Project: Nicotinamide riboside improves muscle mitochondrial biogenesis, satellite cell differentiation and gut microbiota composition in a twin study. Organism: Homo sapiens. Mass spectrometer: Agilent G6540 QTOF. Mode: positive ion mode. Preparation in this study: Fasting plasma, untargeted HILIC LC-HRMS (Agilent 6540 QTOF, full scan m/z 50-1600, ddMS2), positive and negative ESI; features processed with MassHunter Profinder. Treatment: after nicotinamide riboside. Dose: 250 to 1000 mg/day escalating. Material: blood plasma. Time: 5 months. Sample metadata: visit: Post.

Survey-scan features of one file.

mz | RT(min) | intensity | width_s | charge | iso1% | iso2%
284.186 | 1.15 | 5.4e3 | 4 | 1 | 22 | -
260.186 | 1.17 | 6.2e4 | 3 | 1 | 14 | 2
192.160 | 1.17 | 1.8e4 | 3 | 1 | 12 | -
508.376 | 1.17 | 4.7e3 | 4 | 1 | 36 | -
550.386 | 1.19 | 3.6e3 | 4 | 1 | 26 | -
568.340 | 1.20 | 2.5e4 | 4 | 1 | 32 | -
506.360 | 1.20 | 7.0e3 | 4 | 1 | 33 | -
570.354 | 1.20 | 7.0e3 | 4 | 1 | 27 | -
676.284 | 1.20 | 2.9e3 | 3 | 1 | 32 | -
356.244 | 1.20 | 2.5e3 | 2 | 1 | 30 | -
544.340 | 1.21 | 5.8e4 | 4 | 1 | 31 | -
595.348 | 1.22 | 2.0e4 | 6 | 1 | 42 | 8
546.353 | 1.22 | 1.8e4 | 4 | 1 | 27 | -
548.368 | 1.22 | 3.1e3 | 4 | - | - | -
524.371 | 1.23 | 1.8e5 | 4 | 1 | 27 | 5
103.955 | 1.23 | 2.5e3 | 17 | - | - | -
480.345 | 1.24 | 5.1e4 | 4 | 1 | 27 | 5
1045.717 | 1.24 | 6.0e3 | 3 | 1 | 61 | -
227.175 | 1.24 | 3.0e3 | 4 | - | - | -
522.356 | 1.25 | 2.9e5 | 4 | 1 | 26 | -
593.334 | 1.25 | 3.8e4 | 4 | 1 | 35 | -
1043.703 | 1.25 | 6.3e3 | 3 | 1 | 59 | -
146.980 | 1.25 | 3.7e3 | 17 | - | - | -
591.318 | 1.26 | 1.3e4 | 4 | 1 | 34 | -
258.170 | 1.26 | 1.2e4 | 4 | 1 | 16 | -
542.324 | 1.26 | 1.1e4 | 4 | 1 | 33 | -
592.471 | 1.26 | 4.9e3 | 4 | 1 | 31 | -
510.356 | 1.27 | 8.6e3 | 4 | 1 | 39 | -
1041.686 | 1.27 | 7.8e3 | 4 | 1 | 51 | -
118.122 | 1.27 | 3.5e3 | 3 | - | - | -
520.341 | 1.28 | 4.4e5 | 3 | 1 | 27 | -
1039.673 | 1.28 | 1.2e4 | 5 | 1 | 57 | -
558.296 | 1.28 | 2.7e3 | 4 | 1 | 34 | -
271.166 | 1.29 | 8.1e3 | 4 | - | - | -
332.244 | 1.30 | 4.0e4 | 3 | 1 | 17 | 3
1015.673 | 1.30 | 2.7e4 | 3 | 1 | 55 | 27
128.082 | 1.30 | 3.0e3 | 2 | - | - | -
496.341 | 1.31 | 7.6e5 | 3 | 1 | 25 | 4
991.673 | 1.31 | 3.6e4 | 3 | 1 | 48 | 14
550.387 | 1.31 | 2.5e4 | 3 | 1 | 30 | 21
518.323 | 1.31 | 1.4e4 | 4 | 1 | 29 | -
572.369 | 1.31 | 6.6e3 | 4 | 1 | 35 | -
534.296 | 1.31 | 3.4e3 | 3 | 1 | 26 | -
564.439 | 1.31 | 2.7e3 | 3 | 1 | 36 | -
478.329 | 1.31 | 2.7e3 | 4 | 1 | 26 | -
568.341 | 1.32 | 1.9e5 | 3 | 1 | 31 | 25
1063.672 | 1.32 | 1.4e4 | 2 | 1 | 61 | -
494.324 | 1.33 | 1.7e4 | 3 | 1 | 29 | -
538.386 | 1.33 | 4.1e3 | 3 | 1 | 27 | -
1111.673 | 1.33 | 3.9e3 | 3 | 1 | 61 | 59
544.341 | 1.34 | 3.0e5 | 4 | 1 | 29 | 21
1019.701 | 1.34 | 4.9e3 | 4 | 1 | 53 | 19
1087.672 | 1.34 | 4.6e3 | 4 | 1 | 65 | -
158.104 | 1.34 | 4.5e3 | 5 | - | - | -
1091.702 | 1.34 | 4.5e3 | 4 | 1 | 61 | -
548.369 | 1.35 | 1.2e4 | 4 | 1 | 25 | -
291.045 | 1.35 | 5.6e3 | 5 | 1 | 12 | -
482.325 | 1.35 | 2.7e3 | 4 | 1 | 36 | -
114.066 | 1.36 | 2.4e6 | 4 | 1 | 4 | -
227.126 | 1.36 | 1.3e6 | 3 | 1 | 10 | 1
1067.703 | 1.36 | 1.8e4 | 4 | 1 | 56 | 37
86.071 | 1.36 | 1.1e4 | 4 | - | - | -
59.060 | 1.36 | 3.2e3 | 4 | - | - | -
524.372 | 1.37 | 8.6e5 | 4 | 1 | 27 | 4
1045.720 | 1.38 | 6.4e4 | 3 | 1 | 53 | -
1065.687 | 1.38 | 1.3e4 | 4 | 1 | 54 | -
289.047 | 1.38 | 1.3e4 | 5 | 1 | 11 | -
158.154 | 1.38 | 4.4e3 | 4 | 1 | 11 | -
522.356 | 1.40 | 1.9e6 | 4 | 1 | 26 | -
542.325 | 1.40 | 6.6e4 | 4 | 1 | 31 | -
246.170 | 1.40 | 2.1e4 | 5 | 1 | 14 | 2
504.344 | 1.40 | 3.2e3 | 4 | 1 | 31 | -
1043.705 | 1.41 | 1.0e5 | 3 | 1 | 50 | -
1063.672 | 1.41 | 1.0e4 | 4 | 1 | 53 | -
1031.704 | 1.41 | 5.4e3 | 3 | 1 | 49 | -
332.244 | 1.41 | 3.7e3 | 3 | - | - | -
560.312 | 1.41 | 2.7e3 | 3 | 1 | 33 | -
1041.689 | 1.42 | 1.4e5 | 3 | 1 | 50 | -
510.357 | 1.42 | 6.3e4 | 4 | 1 | 27 | 4
280.155 | 1.42 | 8.7e3 | 3 | 1 | 14 | -
468.309 | 1.42 | 6.6e3 | 4 | 1 | 24 | -
1061.657 | 1.42 | 5.6e3 | 3 | 1 | 58 | -
585.271 | 1.42 | 5.3e3 | 4 | 1 | 42 | -
682.328 | 1.42 | 4.4e3 | 4 | 1 | 41 | -
1039.676 | 1.43 | 2.4e5 | 3 | 1 | 55 | -
1029.693 | 1.43 | 8.2e3 | 2 | 1 | 59 | -
502.330 | 1.43 | 4.4e3 | 4 | 1 | 29 | -
558.296 | 1.43 | 3.9e3 | 3 | 1 | 27 | -
1104.603 | 1.43 | 2.5e3 | 2 | 1 | 90 | 56
520.341 | 1.44 | 3.1e6 | 4 | 1 | 27 | -
1535.006 | 1.44 | 4.3e3 | 3 | 1 | 76 | 48
1015.677 | 1.45 | 3.9e5 | 3 | 1 | 58 | 24
508.376 | 1.46 | 3.3e4 | 4 | 1 | 30 | -
184.074 | 1.46 | 1.9e4 | 6 | 1 | 7 | -
1003.704 | 1.46 | 5.9e3 | 3 | 1 | 52 | 64
1037.657 | 1.46 | 5.4e3 | 5 | 1 | 67 | -
1511.007 | 1.46 | 5.3e3 | 3 | 1 | 82 | 47
125.000 | 1.46 | 4.6e3 | 6 | - | - | -
496.341 | 1.47 | 5.1e6 | 4 | 1 | 26 | 4
991.677 | 1.47 | 5.3e5 | 3 | 1 | 55 | 15
478.329 | 1.47 | 8.9e3 | 4 | 1 | 38 | -
1487.007 | 1.47 | 6.4e3 | 3 | 1 | 77 | 32
518.324 | 1.48 | 8.9e4 | 4 | 1 | 25 | -
1013.657 | 1.48 | 1.9e4 | 4 | 1 | 58 | -
534.296 | 1.48 | 6.8e3 | 5 | 1 | 33 | 12
989.658 | 1.49 | 2.5e4 | 3 | 1 | 50 | -
494.325 | 1.50 | 2.1e5 | 4 | 1 | 24 | -
384.773 | 1.50 | 3.2e3 | 4 | 2 | 35 | -
482.326 | 1.51 | 4.2e4 | 3 | 1 | 26 | 5
202.181 | 1.51 | 2.4e4 | 3 | 1 | 11 | -
977.662 | 1.51 | 3.6e3 | 3 | - | - | -
482.359 | 1.53 | 4.8e4 | 3 | 1 | 24 | 4
319.166 | 1.53 | 4.5e3 | 3 | 1 | 22 | -
137.046 | 1.54 | 8.0e4 | 3 | 1 | 5 | 1
266.139 | 1.54 | 1.3e4 | 3 | 1 | 14 | -
250.105 | 1.54 | 5.2e3 | 4 | 1 | 23 | -
286.104 | 1.54 | 3.3e3 | 3 | - | - | -
468.309 | 1.58 | 5.4e4 | 4 | 1 | 23 | 5
247.144 | 1.58 | 7.0e3 | 3 | 1 | 19 | -
338.342 | 1.58 | 5.9e3 | 7 | 1 | 31 | -
244.155 | 1.58 | 4.7e3 | 4 | 1 | 13 | -
301.187 | 1.62 | 4.4e3 | 4 | - | - | -
370.208 | 1.62 | 2.8e3 | 4 | - | - | -
257.150 | 1.63 | 3.8e4 | 4 | 1 | 12 | 2
279.132 | 1.63 | 8.7e3 | 4 | 1 | 18 | -
151.144 | 1.64 | 7.1e5 | 3 | 1 | 7 | -
76.076 | 1.64 | 2.3e5 | 3 | 1 | 3 | -
166.072 | 1.64 | 8.2e3 | 4 | 1 | 10 | -
112.050 | 1.64 | 2.7e3 | 3 | - | - | -
258.109 | 1.65 | 3.9e3 | 3 | - | - | -
304.212 | 1.68 | 5.4e4 | 4 | 1 | 18 | 2
143.118 | 1.70 | 4.2e3 | 4 | - | - | -
181.053 | 1.71 | 5.3e3 | 4 | 1 | 9 | -
464.312 | 1.71 | 3.4e3 | 4 | 1 | 23 | -
232.155 | 1.72 | 8.9e4 | 4 | 1 | 13 | 2
245.150 | 1.72 | 1.4e4 | 4 | 1 | 14 | -
267.132 | 1.72 | 4.4e3 | 4 | - | - | -
526.293 | 1.73 | 6.3e3 | 4 | 1 | 36 | 21
243.184 | 1.74 | 5.4e3 | 3 | 2 | 27 | -
502.292 | 1.76 | 5.9e3 | 4 | 1 | 30 | 12
160.076 | 1.77 | 1.8e4 | 3 | 1 | 10 | -
177.103 | 1.78 | 1.8e4 | 4 | 1 | 12 | -
540.365 | 1.80 | 3.3e3 | 5 | 1 | 33 | -
438.298 | 1.80 | 3.0e3 | 4 | 1 | 19 | -
512.335 | 1.80 | 2.9e3 | 6 | 1 | 28 | -
480.309 | 1.82 | 6.4e3 | 4 | 1 | 24 | -
312.131 | 1.85 | 3.7e3 | 4 | - | - | -
243.135 | 1.88 | 9.0e4 | 4 | 1 | 13 | 2
478.293 | 1.88 | 8.6e3 | 4 | 1 | 30 | -
281.090 | 1.88 | 4.8e3 | 4 | 1 | 20 | -
130.050 | 1.88 | 3.9e3 | 4 | - | - | -
500.275 | 1.88 | 2.6e3 | 5 | 1 | 22 | -
507.242 | 1.88 | 2.5e3 | 3 | 1 | 25 | -
265.116 | 1.89 | 2.6e4 | 4 | 1 | 13 | 2
271.093 | 1.89 | 1.3e4 | 4 | 1 | 14 | -
287.172 | 1.89 | 8.7e3 | 4 | 1 | 16 | -
199.082 | 1.91 | 3.7e3 | 4 | - | - | -
240.103 | 1.93 | 4.8e3 | 5 | 1 | 24 | -
626.302 | 1.93 | 2.6e3 | 4 | 1 | 34 | -
192.105 | 1.96 | 2.7e4 | 4 | 1 | 9 | 6
175.079 | 1.96 | 7.8e3 | 4 | 1 | 13 | -
548.275 | 1.98 | 9.0e3 | 4 | 1 | 29 | 14
526.293 | 1.99 | 4.0e4 | 4 | 1 | 30 | 13
1027.577 | 2.01 | 2.5e3 | 4 | 1 | 56 | -
502.293 | 2.02 | 3.9e4 | 4 | 1 | 28 | -
243.134 | 2.02 | 2.1e4 | 4 | - | - | -
1003.577 | 2.02 | 2.7e3 | 3 | 1 | 52 | 29
524.275 | 2.03 | 9.6e3 | 4 | 1 | 26 | -
512.335 | 2.04 | 2.0e4 | 5 | 1 | 26 | 7
128.070 | 2.05 | 2.8e3 | 3 | - | - | -
504.306 | 2.06 | 5.4e3 | 5 | 1 | 35 | -
186.113 | 2.06 | 5.0e3 | 4 | 1 | 15 | -
482.324 | 2.07 | 9.2e3 | 5 | 1 | 27 | 6
310.164 | 2.08 | 3.2e3 | 5 | - | - | -
265.119 | 2.09 | 1.4e5 | 4 | 1 | 15 | 2
287.100 | 2.09 | 4.7e4 | 4 | 1 | 16 | 2
480.308 | 2.09 | 3.2e4 | 4 | 1 | 26 | -
309.156 | 2.09 | 1.8e4 | 5 | - | - | -
551.211 | 2.09 | 9.1e3 | 3 | 1 | 33 | 6
303.074 | 2.09 | 7.9e3 | 4 | 1 | 15 | 9
130.050 | 2.09 | 4.6e3 | 5 | 1 | 10 | -
478.293 | 2.16 | 5.3e4 | 4 | 1 | 24 | -
500.275 | 2.16 | 1.4e4 | 5 | 1 | 24 | -
955.578 | 2.16 | 3.9e3 | 3 | 1 | 52 | -
298.115 | 2.16 | 2.9e3 | 4 | - | - | -
228.196 | 2.16 | 2.6e3 | 103 | - | - | -
454.293 | 2.21 | 1.2e4 | 4 | 1 | 23 | 6
455.295 | 2.21 | 2.6e3 | 4 | 1 | 27 | -
476.276 | 2.22 | 7.7e3 | 5 | 1 | 25 | -
130.061 | 2.23 | 5.3e3 | 4 | - | - | -
160.133 | 2.24 | 1.6e5 | 4 | 1 | 8 | 1
218.139 | 2.25 | 4.1e4 | 4 | 1 | 11 | 2
271.094 | 2.25 | 2.5e3 | 4 | - | - | -
296.149 | 2.29 | 2.9e3 | 6 | 1 | 18 | -
296.151 | 2.30 | 2.6e3 | 5 | 1 | 19 | -
137.071 | 2.39 | 2.3e4 | 4 | 1 | 9 | -
144.982 | 2.42 | 9.1e3 | 104 | - | - | -
160.133 | 2.57 | 5.0e3 | 5 | 1 | 11 | -
276.181 | 2.58 | 1.9e4 | 4 | 1 | 15 | -
103.955 | 2.58 | 3.2e3 | 99 | - | - | -
